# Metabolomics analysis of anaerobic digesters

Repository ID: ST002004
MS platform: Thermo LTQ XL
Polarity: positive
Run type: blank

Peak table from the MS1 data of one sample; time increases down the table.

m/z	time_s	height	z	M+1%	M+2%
108.978	960	1.4e4	-	-	-
202.019	960	9.7e3	-	-	-
256.820	960	8.1e3	-	-	-
196.903	960	4.9e4	-	-	-
196.910	960	1.6e4	-	-	-
158.153	960	1.0e4	-	-	-
164.092	960	8.6e3	-	-	-
212.006	961	1.6e4	-	-	-
194.757	961	1.0e4	-	-	-
241.529	962	1.4e4	-	-	-
196.912	962	1.2e4	-	-	-
109.978	963	1.4e5	-	-	-
98.975	963	1.5e4	-	-	-
215.931	963	1.3e4	-	-	-
233.018	963	1.2e4	-	-	-
267.172	963	9.1e3	-	-	-
257.058	963	9.0e3	-	-	-
149.023	963	8.1e3	-	-	-
325.072	964	2.6e4	-	-	-
195.903	964	1.9e4	-	-	-
452.883	964	1.4e4	-	-	-
163.133	964	1.1e4	-	-	-
237.938	964	1.1e4	-	-	-
158.012	965	1.1e5	-	-	-
193.903	965	1.0e4	-	-	-
123.091	966	1.9e5	-	-	-
216.932	966	1.8e4	-	-	-
137.889	967	1.1e4	-	-	-
296.426	968	5.1e4	-	-	-
139.497	968	2.5e4	-	-	-
295.926	968	2.1e4	-	-	-
325.073	968	2.1e4	-	-	-
403.378	968	1.5e4	-	-	-
231.018	968	1.5e4	-	-	-
118.086	968	1.4e4	-	-	-
204.995	968	1.3e4	-	-	-
275.891	968	1.3e4	-	-	-
137.885	968	1.1e4	-	-	-
316.001	968	1.0e4	-	-	-
354.407	968	1.2e4	-	-	-
